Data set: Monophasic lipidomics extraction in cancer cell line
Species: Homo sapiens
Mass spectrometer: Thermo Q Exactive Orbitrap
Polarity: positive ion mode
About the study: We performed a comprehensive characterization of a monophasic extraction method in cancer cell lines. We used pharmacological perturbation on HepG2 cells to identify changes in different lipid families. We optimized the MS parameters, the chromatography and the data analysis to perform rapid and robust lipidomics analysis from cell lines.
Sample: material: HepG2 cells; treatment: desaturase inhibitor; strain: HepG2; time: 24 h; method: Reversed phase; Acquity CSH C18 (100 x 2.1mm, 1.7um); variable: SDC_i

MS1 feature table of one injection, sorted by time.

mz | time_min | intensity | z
1083.792 | 15.18 | 3.4e5 | 1
753.652 | 15.18 | 2.0e5 | 1
984.895 | 15.19 | 5.3e6 | 1
1016.957 | 15.19 | 4.3e6 | 1
953.793 | 15.19 | 1.4e6 | 1
1057.778 | 15.19 | 9.1e5 | 1
989.852 | 15.19 | 4.4e5 | 1
1177.738 | 15.19 | 3.1e5 | 1
479.394 | 15.20 | 7.6e5 | 1
605.551 | 15.20 | 5.6e5 | 1
1054.973 | 15.20 | 4.0e5 | 1
633.582 | 15.20 | 2.6e5 | 1
880.834 | 15.21 | 5.5e6 | 1
990.942 | 15.21 | 4.8e6 | 1
948.894 | 15.21 | 1.9e6 | -
927.778 | 15.21 | 1.7e6 | 1
1031.762 | 15.21 | 1.0e6 | 1
774.712 | 15.21 | 4.9e5 | 1
1151.723 | 15.21 | 3.7e5 | 1
438.380 | 15.21 | 2.4e5 | -
607.567 | 15.21 | 2.4e5 | 1
1010.911 | 15.22 | 7.1e5 | 1
951.912 | 15.22 | 4.9e5 | 1
886.792 | 15.22 | 3.5e5 | -
800.728 | 15.24 | 6.0e5 | 1
920.866 | 15.28 | 2.1e6 | 1
1026.899 | 15.28 | 2.2e5 | 1
383.368 | 15.28 | 2.0e5 | 1
826.745 | 15.29 | 5.1e5 | 1
894.851 | 15.30 | 1.1e6 | 1
925.821 | 15.30 | 5.1e5 | 1
899.806 | 15.30 | 3.2e5 | -
972.897 | 15.30 | 1.9e6 | 1
977.853 | 15.30 | 4.7e5 | 1
946.882 | 15.32 | 3.0e6 | 1
951.837 | 15.32 | 7.9e5 | 1
864.841 | 15.35 | 2.8e5 | 1
1007.842 | 15.42 | 3.5e5 | 1
1028.961 | 15.42 | 2.6e5 | 1
991.868 | 15.43 | 1.8e6 | 1
1056.991 | 15.43 | 1.6e6 | 1
1012.928 | 15.43 | 7.4e5 | 1
1071.007 | 15.43 | 7.3e5 | 1
1030.975 | 15.44 | 2.3e6 | 1
1002.944 | 15.44 | 3.5e5 | 1
965.852 | 15.45 | 2.4e6 | 1
1044.991 | 15.45 | 1.0e6 | 1
981.826 | 15.45 | 4.2e5 | 1
750.713 | 15.45 | 2.0e5 | 1
369.352 | 15.46 | 2.1e6 | 1
934.882 | 15.46 | 5.1e6 | 1
955.811 | 15.46 | 2.5e5 | 1
939.837 | 15.47 | 1.3e6 | 1
1004.959 | 15.47 | 1.2e6 | 1
1018.975 | 15.47 | 5.8e5 | 1
908.866 | 15.48 | 6.2e5 | 1
952.885 | 15.50 | 2.5e5 | 1
1000.929 | 15.54 | 5.7e5 | 1
974.914 | 15.56 | 8.8e5 | 1
979.868 | 15.56 | 2.3e5 | 1
922.884 | 15.56 | 2.1e5 | 1
649.594 | 15.59 | 2.1e5 | 1
892.872 | 15.61 | 3.6e5 | 1
897.826 | 15.61 | 1.9e5 | 1
1014.945 | 15.65 | 1.2e6 | 1
1019.900 | 15.65 | 3.8e5 | 1
1085.024 | 15.65 | 3.7e5 | 1
988.929 | 15.68 | 2.1e6 | 1
1059.008 | 15.68 | 6.4e5 | 1
993.885 | 15.68 | 6.1e5 | 1
1073.023 | 15.68 | 2.8e5 | 1
962.914 | 15.71 | 1.6e6 | 1
1032.992 | 15.71 | 5.3e5 | 1
967.869 | 15.71 | 4.6e5 | 1
1047.008 | 15.71 | 2.2e5 | 1
936.898 | 15.72 | 2.6e5 | 1
980.918 | 15.73 | 9.6e5 | 1
369.352 | 15.74 | 1.7e6 | 1
954.903 | 15.75 | 9.4e5 | 1
1002.945 | 15.80 | 2.1e5 | 1
976.929 | 15.81 | 2.5e5 | 1
1195.128 | 15.82 | 1.9e5 | 1
920.903 | 15.83 | 2.7e5 | 1
982.934 | 15.83 | 2.6e5 | 1
956.918 | 15.85 | 2.8e5 | 1
1016.960 | 15.90 | 2.9e5 | 1
990.944 | 15.92 | 3.2e5 | 1
982.934 | 15.97 | 2.0e5 | 1
413.267 | 16.35 | 7.5e5 | -
492.406 | 16.46 | 1.0e6 | 1
1101.013 | 16.62 | 4.4e5 | 1
279.154 | 16.85 | 4.6e5 | -
279.147 | 17.18 | 2.4e5 | -
366.265 | 17.20 | 4.4e6 | 1
380.280 | 17.20 | 1.6e6 | 1
352.249 | 17.20 | 2.4e5 | -
265.144 | 17.29 | 6.6e5 | -
414.270 | 17.44 | 2.0e5 | -
338.233 | 17.46 | 2.7e5 | 1
263.270 | 17.71 | 1.2e6 | -
